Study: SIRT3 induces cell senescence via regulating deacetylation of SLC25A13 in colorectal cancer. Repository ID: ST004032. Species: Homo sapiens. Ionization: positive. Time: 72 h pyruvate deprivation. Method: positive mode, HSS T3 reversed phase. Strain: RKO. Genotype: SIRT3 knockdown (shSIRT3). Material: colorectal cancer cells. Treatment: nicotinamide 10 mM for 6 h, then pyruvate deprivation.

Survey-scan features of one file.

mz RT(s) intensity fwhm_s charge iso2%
394.0877 243 3.1e5 38 - -
196.0020 246 3.3e5 35 - -
118.0860 247 3.8e6 29 - -
114.0313 247 5.5e5 21 - -
85.0286 248 3.2e6 256 - -
424.0996 248 2.8e6 12 1 -
221.0580 248 8.6e5 15 - -
113.0302 248 5.6e5 20 - -
204.1221 248 3.0e5 22 - -
365.0473 248 6.3e5 15 - -
168.0759 249 4.8e5 37 - -
205.0631 250 2.7e6 14 1 -
264.1428 250 8.8e5 50 - -
97.0649 252 8.0e5 299 - -
101.0345 254 3.7e5 147 - -
136.0751 255 3.0e6 11 - -
171.1120 255 7.1e5 18 - -
330.1277 255 3.6e5 11 - -
177.0401 255 3.5e5 20 - -
108.0419 255 7.5e5 20 - -
113.0595 256 1.0e6 172 - -
314.1217 256 3.1e5 36 - -
169.0851 258 3.2e5 127 - -
372.5430 259 7.9e5 24 2 -
131.0698 259 5.8e5 32 - -
169.0963 259 4.9e5 31 - -
332.0735 259 4.7e5 17 - -
90.9478 260 2.8e6 51 - -
278.5710 260 1.1e6 10 2 -
114.0377 261 5.3e6 24 - -
113.0299 261 8.7e5 22 - -
271.2253 261 4.4e5 41 - -
159.0645 261 3.1e5 43 - -
151.1111 261 3.1e5 121 - -
103.0502 261 3.0e5 27 - -
364.1152 262 7.5e5 18 - -
140.0699 262 7.3e5 4 - -
99.0441 263 2.3e6 131 - -
124.0389 263 1.8e6 22 - -
345.0001 263 3.3e6 4 1 -
136.9526 263 2.1e6 12 - -
118.9423 263 1.9e6 12 - -
200.9713 263 1.4e6 4 - -
108.9581 263 8.5e5 124 - -
223.9872 263 7.9e5 4 - -
163.0593 263 6.1e5 126 - -
386.0027 263 5.4e5 7 - -
192.9785 263 4.8e5 5 - -
115.0364 263 4.6e5 4 - -
579.0380 263 4.4e5 18 - -
137.0703 263 3.6e5 87 - -
394.0691 263 3.3e5 4 - -
334.9708 263 3.2e5 14 - -
155.9739 263 3.2e5 6 - -
511.1258 264 2.9e6 12 1 -
283.0312 264 2.7e6 12 1 -
132.0762 264 1.3e6 4 - -
114.0313 264 1.0e6 18 - -
159.0269 264 9.8e5 4 - -
516.1035 264 4.8e5 12 - -
215.1379 265 5.9e5 17 - -
241.1533 265 5.6e5 79 - -
176.0367 266 4.0e6 25 - -
246.0726 266 5.0e5 17 - -
424.0996 267 2.6e6 11 1 -
113.0311 267 1.3e6 13 - -
744.0781 267 3.5e5 24 - -
540.0593 267 3.3e5 15 - -
343.9919 268 3.9e6 27 - -
133.0490 268 1.8e6 27 - -
281.0785 268 4.8e5 7 - -
156.1376 268 4.5e5 9 - -
429.1158 268 4.1e5 10 - -
334.0075 268 3.2e5 21 - -
786.1223 268 3.0e5 12 - -
97.0284 269 2.2e6 65 - -
114.0314 269 1.5e6 8 - -
264.0489 269 1.0e6 16 - -
508.1172 269 7.8e5 8 2 -
386.0828 269 6.9e5 10 2 -
225.1302 269 6.5e5 72 - -
288.2013 269 5.8e5 9 - -
380.1101 269 3.8e5 23 - -
315.9971 269 3.6e5 19 - -
630.1506 269 3.4e5 6 - -
787.1292 269 3.2e5 11 - -
542.0549 270 4.3e6 13 1 7
96.0081 271 3.4e6 18 - -
113.0385 271 1.3e6 12 - -
95.0241 271 1.1e6 19 - -
346.9999 271 7.5e5 22 - -
260.1590 271 5.9e5 9 - -
113.0408 271 3.0e5 11 - -
113.0376 271 1.0e6 17 - -
578.0312 271 7.2e5 19 - -
245.0889 271 4.5e5 9 - -
329.0273 271 4.1e5 37 - -
138.1352 271 4.1e5 129 - -
341.9965 271 3.7e5 13 - -
545.0633 271 3.3e5 20 - -
124.0389 273 1.9e6 214 - -
125.0705 273 3.4e5 88 - -
129.0905 273 3.2e5 126 - -
118.0860 274 3.4e6 76 - -
113.0231 274 8.8e5 216 - -
112.0503 274 3.4e5 45 - -
139.0383 276 6.6e5 299 - -
344.1321 276 4.4e5 27 - -
322.0752 277 1.3e6 13 1 -
338.0997 279 3.9e6 20 1 -
233.1484 281 2.9e5 21 - -
102.0549 283 3.8e6 250 - -
143.0333 283 2.9e6 337 - -
153.9552 285 1.7e6 257 - -
191.9706 285 4.0e5 79 - -
120.9805 285 3.9e5 92 - -
240.1079 287 8.6e5 18 - -
140.0336 287 3.0e5 129 - -
154.0492 288 3.9e5 120 - -
188.0534 291 7.8e5 17 - -
211.1289 291 4.6e5 13 - -
167.0689 293 8.0e5 12 - -
123.0801 293 3.7e5 132 - -
331.1356 294 1.1e6 7 - -
167.0555 294 3.4e5 9 - -
115.0387 296 2.4e6 58 1 -
437.1313 300 1.4e6 13 1 -
192.0857 300 1.2e6 12 - -
195.0643 302 6.4e5 303 - -
174.0753 302 3.8e5 78 - -
164.0559 304 3.7e5 13 - -
320.0893 305 5.2e6 11 1 5
242.1122 305 5.3e5 10 - -
126.0658 305 1.5e6 11 - -
97.0077 305 3.7e5 82 - -
154.0855 306 4.9e5 128 - -
258.0530 308 4.6e5 13 - -
427.3759 315 4.6e5 255 - -
109.1010 317 1.4e6 387 - -
268.1470 317 1.4e6 16 - -
314.1216 317 9.6e5 32 - -
243.9765 322 4.2e5 13 - -
115.0750 323 5.0e5 9 - -
221.0909 324 3.4e5 14 - -
218.1376 325 4.5e6 15 1 -
295.1564 325 3.9e5 34 - -
348.0685 326 6.2e5 20 - -
202.0700 326 3.3e5 24 - -
88.0233 326 3.2e5 37 - -
101.0961 327 5.1e6 132 - -
238.0922 327 6.1e5 14 - -
220.0804 329 1.2e6 13 - -
88.0759 330 2.0e6 164 - -
117.0907 330 8.6e5 194 - -
169.0487 330 3.0e5 115 - -
102.0913 333 4.3e6 129 - -
294.1530 333 2.6e6 49 - -
276.1427 333 8.6e5 42 1 -
359.0153 338 8.3e5 15 2 -
307.0745 338 6.5e5 7 - -
88.0233 338 3.0e5 14 - -
333.0615 339 2.7e6 20 - -
111.0803 339 4.5e5 132 - -
382.0183 340 3.3e5 9 - -
664.1125 341 2.6e6 17 1 -
542.0656 342 5.5e5 17 - -
665.0899 343 3.3e5 7 2 -
181.9499 345 7.9e5 75 - -
101.0961 348 4.7e6 20 - -
118.0860 349 2.8e6 6 - -
307.1004 349 9.4e5 5 - -
349.0523 349 7.1e5 25 - -
204.1221 349 6.2e5 31 - -
140.0699 350 7.5e5 128 - -
152.0560 351 5.1e6 6 - -
115.0750 352 5.2e5 17 - -
90.9478 354 3.4e6 23 - -
125.9858 355 3.5e5 91 - -
334.5422 355 3.4e5 26 - -
216.0856 356 5.6e5 17 - -
334.0409 357 1.8e6 22 - -
162.0211 357 4.5e5 23 - -
88.0233 357 2.9e5 8 - -
333.5370 357 2.2e6 20 - -
306.9047 357 6.7e5 8 - -
307.2593 357 6.0e5 14 - -
177.0318 357 4.3e5 12 - -
298.5685 358 1.5e6 12 2 -
242.5607 358 4.2e5 5 - -
635.1373 358 3.4e5 16 - -
275.5656 359 2.1e6 15 2 -
311.5422 359 1.5e6 18 - -
326.0549 359 8.8e5 26 2 -
639.6116 359 8.8e5 14 2 -
355.0724 359 5.6e5 14 - -
538.1248 359 5.4e5 12 - -
96.8408 359 4.9e5 4 - -
381.0873 359 3.2e5 17 - -
484.1142 360 3.3e6 13 1 12
339.0548 360 8.5e5 14 - -
